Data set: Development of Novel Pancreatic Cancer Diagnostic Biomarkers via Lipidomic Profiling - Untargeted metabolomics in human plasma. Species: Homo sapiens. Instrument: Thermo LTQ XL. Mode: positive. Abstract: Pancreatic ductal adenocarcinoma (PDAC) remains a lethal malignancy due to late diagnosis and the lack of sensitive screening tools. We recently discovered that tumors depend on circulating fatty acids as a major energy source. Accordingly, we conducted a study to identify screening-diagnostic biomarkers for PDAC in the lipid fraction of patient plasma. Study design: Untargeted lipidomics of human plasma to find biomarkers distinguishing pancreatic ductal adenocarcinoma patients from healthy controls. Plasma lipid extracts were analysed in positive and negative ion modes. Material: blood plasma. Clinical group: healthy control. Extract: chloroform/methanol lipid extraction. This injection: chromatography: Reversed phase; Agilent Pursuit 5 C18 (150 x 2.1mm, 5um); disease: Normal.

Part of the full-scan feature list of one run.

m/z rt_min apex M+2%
121.122 0.10 4.2e7 -
260.192 0.20 6.6e5 -
121.122 0.35 4.6e7 -
83.046 0.35 7.5e5 -
83.046 0.60 6.8e5 -
121.122 0.66 4.3e7 -
260.193 0.75 6.5e5 -
83.046 0.83 6.5e5 -
260.193 0.84 6.2e5 -
121.122 0.94 3.7e7 -
260.192 0.95 5.9e5 -
121.122 0.99 4.6e7 -
138.906 1.05 2.3e6 -
140.903 1.05 1.4e6 -
162.112 1.06 3.7e6 -
219.026 1.11 3.7e6 -
80.947 1.11 3.3e6 -
96.921 1.11 2.0e6 -
114.066 1.11 1.6e6 -
148.935 1.11 1.5e6 -
83.046 1.12 1.2e7 -
156.041 1.15 2.0e6 -
104.106 1.15 1.9e6 -
140.068 1.18 3.5e6 -
216.922 1.18 1.9e6 -
136.047 1.18 1.7e6 -
232.896 1.18 1.4e6 -
281.171 1.19 2.7e6 -
203.052 1.20 9.3e6 -
90.976 1.20 4.9e6 -
158.963 1.20 3.5e6 -
83.021 1.20 2.6e6 -
106.950 1.20 1.6e6 -
226.951 1.21 2.2e6 -
98.995 1.21 1.5e6 -
301.140 1.22 1.0e7 -
317.114 1.22 2.8e6 -
116.070 1.22 2.3e6 -
118.086 1.23 5.4e6 -
135.002 1.23 2.2e6 -
157.083 1.27 1.8e6 -
132.101 1.28 1.3e7 -
166.086 1.28 4.8e6 -
205.096 1.28 1.7e6 -
86.096 1.28 1.3e6 -
245.135 1.32 2.5e6 -
399.243 1.36 1.4e6 -
145.017 1.36 3.0e6 -
205.075 1.37 3.5e6 -
207.158 1.46 4.4e6 -
229.140 1.46 3.8e6 -
359.203 1.49 3.3e6 -
391.228 1.49 2.9e6 -
149.023 1.58 1.3e6 -
405.244 1.63 1.8e6 -
373.218 1.63 1.4e6 -
398.240 1.68 8.0e6 -
393.285 1.71 1.8e7 -
61.064 1.71 1.6e7 -
79.075 1.71 5.4e6 -
122.125 1.71 3.8e6 -
376.258 1.71 5.8e7 2
223.096 1.71 1.5e6 -
121.122 1.87 5.5e7 -
103.111 1.87 2.5e7 -
293.097 1.87 1.1e6 -
286.143 1.91 3.8e6 -
205.074 2.02 1.6e6 -
316.247 2.02 9.3e5 -
135.101 2.19 1.1e6 -
260.236 2.21 7.5e6 -
145.017 2.21 1.1e6 -
293.097 2.49 7.4e5 -
288.289 2.75 1.5e7 -
302.143 2.75 1.3e6 -
313.143 2.84 1.4e6 -
281.171 2.86 5.4e6 -
259.190 2.87 1.9e7 -
276.216 2.87 1.8e6 -
185.117 2.87 1.5e6 -
260.236 2.88 5.9e6 -
279.158 2.92 2.7e7 -
301.140 2.92 8.7e6 -
205.085 2.92 5.6e6 -
288.289 3.04 9.9e6 -
415.292 3.04 1.4e6 -
393.310 3.05 4.1e7 -
290.283 3.08 6.3e6 -
352.306 3.15 2.3e6 -
302.143 3.15 1.2e6 -
135.101 3.15 9.7e5 -
149.023 3.19 3.8e6 -
199.169 3.25 1.1e7 -
287.221 3.25 8.9e6 -
304.247 3.25 5.3e6 -
309.203 3.25 4.6e6 -
111.116 3.25 2.5e6 -
247.226 3.32 1.2e6 -
281.171 3.37 1.2e6 -
260.193 3.37 8.2e5 -
